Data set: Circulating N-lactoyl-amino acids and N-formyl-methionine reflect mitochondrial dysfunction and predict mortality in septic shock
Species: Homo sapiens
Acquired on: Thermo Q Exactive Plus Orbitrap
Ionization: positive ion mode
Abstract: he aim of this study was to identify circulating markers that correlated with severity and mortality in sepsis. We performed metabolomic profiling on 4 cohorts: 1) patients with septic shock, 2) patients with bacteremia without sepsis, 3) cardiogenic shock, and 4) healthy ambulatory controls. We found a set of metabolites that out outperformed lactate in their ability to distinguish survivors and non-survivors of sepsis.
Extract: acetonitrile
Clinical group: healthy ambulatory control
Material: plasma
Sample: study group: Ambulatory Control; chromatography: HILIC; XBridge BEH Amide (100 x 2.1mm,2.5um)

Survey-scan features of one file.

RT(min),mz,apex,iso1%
2.83,144.102,3.0e4,-
2.85,148.961,3.3e4,-
2.85,127.039,3.0e4,-
2.85,251.125,2.9e4,-
2.87,85.028,3.6e5,5
2.87,132.987,3.3e5,-
2.87,135.997,2.5e5,-
2.87,229.143,1.2e5,15
2.87,137.046,8.6e4,-
2.87,72.053,6.3e4,-
2.87,189.055,3.6e4,-
2.87,538.281,3.1e4,-
2.89,450.321,9.0e5,29
2.89,118.086,6.3e5,-
2.89,432.311,5.7e5,30
2.89,114.091,4.8e5,-
2.89,74.096,3.3e5,-
2.89,414.300,3.3e5,29
2.89,107.967,1.9e5,-
2.89,494.285,1.6e5,-
2.89,224.029,1.4e5,-
2.89,256.300,1.3e5,22
2.89,467.348,1.1e5,-
2.89,534.315,1.1e5,31
2.89,271.165,9.7e4,16
2.89,479.229,8.6e4,28
2.89,85.026,5.1e4,-
2.89,146.980,4.1e4,-
2.89,122.071,3.7e4,-
2.89,334.137,3.5e4,-
2.89,315.134,3.0e4,-
2.91,245.186,1.4e5,12
2.91,140.082,1.3e5,-
2.91,288.052,6.6e4,-
2.91,240.003,3.7e4,-
2.91,281.988,3.4e4,-
2.93,472.303,5.1e5,28
2.93,375.098,4.5e4,-
2.93,174.055,3.8e4,-
2.93,322.201,3.5e4,-
2.93,115.050,3.3e4,-
2.95,289.071,5.8e4,-
2.95,430.161,4.7e4,-
2.95,149.071,4.3e4,-
2.95,188.054,4.1e4,-
2.95,100.039,3.7e4,-
2.95,315.086,3.6e4,-
2.95,89.071,3.4e4,-
2.95,203.089,3.0e4,-
2.97,241.105,6.3e5,10
2.97,324.059,3.3e5,10
2.97,166.072,1.7e5,-
2.97,321.059,1.5e5,12
2.97,215.070,1.1e5,-
2.97,173.078,1.0e5,-
2.97,143.082,9.1e4,-
2.97,257.079,7.8e4,-
2.97,288.088,6.4e4,-
2.97,218.092,6.3e4,-
2.97,172.097,4.7e4,-
2.97,330.098,3.3e4,-
2.97,261.077,3.0e4,-
2.97,261.057,2.9e4,-
3.00,308.085,6.3e5,12
3.00,305.086,4.4e5,12
3.00,154.061,4.2e5,7
3.00,151.062,4.0e5,-
3.00,286.104,3.1e5,11
3.00,283.104,1.7e5,14
3.00,341.157,1.3e5,14
3.00,108.056,9.7e4,-
3.00,187.108,3.3e4,-
3.02,136.062,1.0e5,-
3.02,290.175,3.7e4,-
3.02,202.180,3.5e4,-
3.04,293.147,5.8e4,-
3.04,312.126,5.1e4,-
3.06,122.081,6.2e5,-
3.06,174.998,4.3e5,5
3.06,145.076,1.6e5,-
3.06,359.124,1.5e5,-
3.06,144.982,8.2e4,-
3.06,190.972,7.5e4,-
3.06,265.116,7.1e4,-
3.06,386.124,7.0e4,-
3.06,321.976,4.6e4,-
3.06,581.239,3.3e4,-
3.06,218.048,3.0e4,-
3.08,128.954,4.1e5,-
3.08,104.992,2.4e5,-
3.08,308.183,6.9e4,-
3.08,197.001,5.7e4,-
3.10,174.103,4.3e5,10
3.10,269.126,3.3e5,16
3.10,199.001,1.9e5,8
3.10,285.100,1.0e5,-
3.12,305.197,8.7e5,18
3.12,295.066,3.9e5,-
3.12,181.010,1.6e5,-
3.12,200.054,1.3e5,-
3.12,160.025,7.5e4,-
3.12,286.188,5.2e4,-
3.14,80.948,5.4e5,-
3.14,325.017,3.2e5,-
3.14,273.084,9.9e4,-
3.14,289.041,9.4e4,-
3.14,147.065,8.2e4,-
3.14,219.123,6.5e4,-
3.14,116.107,5.2e4,-
3.14,110.071,4.7e4,-
3.14,126.066,3.5e4,-
3.14,88.051,3.1e4,-
3.16,274.201,9.0e5,14
3.16,257.113,4.2e5,-
3.16,138.043,3.3e5,-
3.16,481.068,1.9e5,15
3.16,125.071,1.7e5,-
3.16,248.142,1.4e5,-
3.16,180.066,1.4e5,-
3.16,267.009,1.4e5,-
3.16,190.050,1.3e5,-
3.16,138.055,1.3e5,-
3.16,105.034,1.3e5,-
3.16,195.099,1.3e5,-
3.16,382.976,1.2e5,-
3.16,186.076,1.2e5,-
3.16,327.015,1.0e5,-
3.16,220.108,8.5e4,-
3.16,144.081,7.9e4,-
3.16,132.065,7.6e4,-
3.16,129.055,6.7e4,-
3.16,111.044,6.4e4,-
3.16,340.991,6.1e4,-
3.16,406.955,5.8e4,-
3.16,346.999,5.2e4,-
3.16,431.276,5.0e4,-
3.16,451.007,4.4e4,-
3.16,102.055,4.2e4,-
3.16,312.155,3.4e4,-
3.16,144.066,3.1e4,-
3.18,267.059,3.2e5,-
3.18,82.945,2.3e5,-
3.18,96.922,2.2e5,-
3.18,146.060,1.3e5,-
3.18,360.274,1.3e5,-
3.18,101.060,8.9e4,-
3.18,484.303,8.3e4,-
3.20,114.106,5.7e5,-
3.20,370.172,4.1e5,-
3.20,360.203,3.8e5,-
3.20,193.163,1.9e5,-
3.20,118.065,1.4e5,-
3.20,133.050,1.2e5,-
3.20,251.102,1.1e5,-
3.22,332.243,7.8e5,18
3.22,155.093,1.5e5,-
3.22,254.824,9.6e4,-
3.22,563.379,7.9e4,-
3.24,249.107,6.6e5,-
3.24,339.141,4.4e5,16
3.24,80.049,4.3e5,-
3.24,113.404,3.6e5,-
3.24,152.022,2.6e5,-
3.24,86.071,2.5e5,-
3.24,230.140,9.0e4,-
3.24,198.862,7.7e4,-
3.26,112.050,3.7e5,-
3.26,371.167,3.2e5,18
3.26,208.133,2.3e5,-
3.26,99.043,2.2e5,-
3.26,258.108,1.9e5,-
3.26,226.082,1.8e5,-
3.26,72.044,8.0e4,-
3.26,302.196,6.5e4,-
3.26,392.287,6.3e4,-
3.28,100.076,4.9e5,-
3.28,124.087,4.1e5,-
3.28,113.406,3.0e5,-
3.28,79.228,7.8e4,-
3.30,114.733,2.7e5,-
3.30,418.222,2.6e5,-
3.30,279.131,2.1e5,-
3.32,117.074,1.2e5,-
3.32,71.048,8.8e4,-
3.32,288.130,8.6e4,-
3.34,330.227,1.4e5,-
3.36,240.071,1.9e5,-
3.36,85.028,1.4e5,-
3.36,104.071,1.3e5,-
3.36,167.069,7.7e4,-
3.36,82.053,5.3e4,-
3.36,761.586,5.2e4,-
3.36,329.005,3.7e4,-
3.38,111.055,3.2e5,-
3.38,175.071,2.7e5,-
3.38,355.263,1.2e5,-
3.38,79.006,1.1e5,-
3.38,243.127,1.0e5,-
3.38,220.133,9.8e4,-
3.38,257.149,6.0e4,-
3.38,783.573,4.3e4,-
3.40,426.321,4.6e5,33
3.40,312.130,3.2e5,-
3.40,284.185,2.3e5,19
3.40,272.186,2.0e5,18
3.40,157.061,1.0e5,-
3.40,373.273,1.0e5,-
3.40,211.071,7.9e4,-
3.40,133.050,7.2e4,-
3.40,266.106,4.9e4,-
3.40,223.096,4.0e4,-
3.40,999.176,3.9e4,-
3.40,178.036,3.8e4,-
3.42,142.086,4.1e5,7
3.42,114.128,3.3e5,-
3.42,85.028,1.9e5,-
3.42,210.134,1.7e5,-
3.42,229.082,1.5e5,-
3.42,261.183,1.4e5,-
3.42,156.077,7.4e4,-
3.42,248.128,6.8e4,-
3.42,147.055,4.7e4,-
3.42,784.582,3.8e4,-
3.42,351.066,3.6e4,-
3.44,160.133,6.5e5,-
3.44,201.112,9.4e4,-
3.44,175.054,9.2e4,-
3.44,189.058,3.5e4,-
3.44,181.086,3.4e4,-
3.46,125.164,5.0e5,-
3.46,501.203,4.5e5,29
3.46,181.061,1.4e5,-
3.46,159.051,1.1e5,-
3.46,254.118,9.0e4,-
3.46,83.086,8.4e4,-
3.46,152.057,5.7e4,-
3.46,585.270,4.2e4,-
3.46,195.121,4.2e4,-
3.46,169.061,3.2e4,-
3.46,148.039,3.0e4,-
3.49,271.092,4.3e5,15
3.49,259.092,1.6e5,-
3.49,179.147,1.5e5,-
3.49,139.050,1.2e5,-
3.49,127.073,1.0e5,-
3.49,164.057,6.5e4,-
3.49,121.040,5.7e4,-
3.49,87.092,5.1e4,-
3.49,318.228,5.0e4,-
3.49,223.071,4.6e4,-
3.49,104.107,4.2e4,-
3.49,316.248,4.0e4,-
3.49,260.043,3.9e4,-
3.49,339.289,3.9e4,-
3.51,120.011,1.2e5,-
3.51,130.159,6.9e4,-
3.51,165.076,3.8e4,-
3.53,603.293,2.8e5,32
3.53,621.303,1.8e5,32
3.53,174.149,7.6e4,-
3.53,79.672,7.5e4,-
3.53,638.329,7.3e4,-
3.53,78.784,7.2e4,-
3.53,361.274,5.8e4,-
3.55,150.113,9.9e5,8
3.55,126.066,4.0e5,-
3.55,163.042,3.1e5,8
3.55,102.128,1.4e5,-
3.55,154.072,1.4e5,-
3.55,581.309,1.3e5,37
3.55,599.319,1.1e5,-
3.55,285.027,4.9e4,-
3.55,623.318,3.5e4,-
3.55,98.984,3.2e4,-
3.57,579.293,3.3e5,30
3.57,597.303,2.8e5,26
3.57,258.170,2.6e5,16
3.57,298.115,2.0e5,13
3.57,167.085,1.4e5,-
3.57,133.032,8.6e4,-
3.57,337.274,7.9e4,-
3.57,207.049,4.9e4,-
3.57,132.102,4.7e4,-
3.57,119.126,4.6e4,-
3.57,416.316,4.1e4,-
3.57,196.067,3.7e4,-
3.57,185.092,3.5e4,-
3.57,374.254,3.4e4,-
3.57,99.044,3.0e4,-
3.57,584.258,2.9e4,-
3.59,158.118,3.8e5,9
3.59,112.051,2.5e5,-
3.59,112.112,1.2e5,-
3.59,192.105,1.2e5,-
3.59,876.071,8.0e4,-
3.59,192.069,7.5e4,-
3.59,443.057,5.4e4,-
3.59,205.034,5.0e4,-
3.59,604.063,5.0e4,-
3.59,83.049,4.5e4,-
3.59,421.549,4.1e4,-
3.59,244.093,3.2e4,-
3.61,167.091,1.1e5,-
3.61,419.552,8.3e4,-
3.61,197.129,8.1e4,-
3.61,509.335,5.9e4,-
3.64,91.054,2.2e5,-
3.64,147.065,7.9e4,-
3.64,245.150,6.9e4,-
3.64,715.091,5.5e4,-
3.64,105.090,5.3e4,-
3.64,129.055,4.2e4,-
3.66,219.076,4.9e5,13
3.66,332.243,4.2e5,20
3.66,344.041,2.9e5,-
3.66,144.066,2.8e5,16
3.66,285.006,2.3e5,10
3.66,283.008,2.3e5,-
3.66,231.170,2.0e5,-
3.66,432.311,1.7e5,-
3.66,464.192,1.6e5,-
3.66,414.300,1.3e5,23
3.66,141.999,1.2e5,-
3.66,230.046,1.2e5,-
3.66,478.198,7.6e4,-
3.66,557.053,6.5e4,-
3.66,267.979,5.3e4,-
3.66,123.989,5.1e4,-
3.66,301.139,5.0e4,-
3.66,194.070,4.0e4,-
3.66,265.981,4.0e4,-
3.66,558.050,3.9e4,-
3.66,259.104,3.7e4,-
3.66,416.556,3.6e4,-
3.66,502.050,3.3e4,-
3.68,179.041,8.7e5,-
3.68,285.047,7.5e5,-
3.68,442.059,6.7e5,-
3.68,100.051,4.7e5,-
3.68,319.165,4.6e5,20
3.68,389.056,4.6e5,-
3.68,554.057,4.2e5,58
3.68,721.055,3.2e5,-
3.68,79.228,3.1e5,-
3.68,79.006,2.6e5,-
3.68,148.043,1.9e5,-
3.68,289.041,1.7e5,-
3.68,662.060,1.6e5,-
3.68,397.044,1.6e5,-
3.68,452.045,1.3e5,-
3.68,79.672,1.2e5,-
3.68,603.064,1.2e5,-
3.68,873.075,1.2e5,-
3.68,872.076,8.6e4,-
3.68,292.158,7.7e4,-
3.68,365.550,6.4e4,-
3.68,549.064,6.2e4,-
3.68,449.047,5.8e4,-
3.68,158.154,5.3e4,-
3.68,500.053,5.2e4,-
3.68,553.557,5.0e4,-
3.68,313.545,4.9e4,-
3.68,821.071,4.8e4,-
3.68,394.047,4.5e4,-
3.68,183.035,3.7e4,-
3.68,554.556,3.3e4,-
3.68,286.044,2.9e4,-
3.70,393.050,9.9e5,-
3.70,177.043,9.8e5,-
3.70,497.059,8.4e5,5
3.70,501.053,8.2e5,-
3.70,84.044,6.7e5,-
3.70,248.092,5.5e5,-
3.70,395.047,5.5e5,-
3.70,552.059,5.3e5,-
3.70,450.048,5.1e5,-
3.70,283.050,4.6e5,-
3.70,503.050,3.9e5,-
3.70,129.066,3.8e5,-
3.70,247.108,3.7e5,-
3.70,147.076,3.7e5,-
3.70,551.062,3.3e5,-
3.70,181.038,3.0e5,-
3.70,550.062,2.8e5,-
3.70,136.076,2.4e5,-
3.70,660.063,2.1e5,-
3.70,447.051,1.6e5,-
3.70,266.116,1.6e5,-
3.70,445.054,1.4e5,-
3.70,341.045,1.3e5,-
3.70,205.064,1.2e5,-
3.70,78.784,1.2e5,-
3.70,609.056,1.1e5,-
3.70,101.071,8.9e4,-
3.70,723.052,8.6e4,-
3.70,171.076,7.6e4,-
3.70,420.550,7.3e4,-
3.70,88.064,6.9e4,-
3.70,311.548,6.7e4,-
3.70,366.549,6.2e4,-
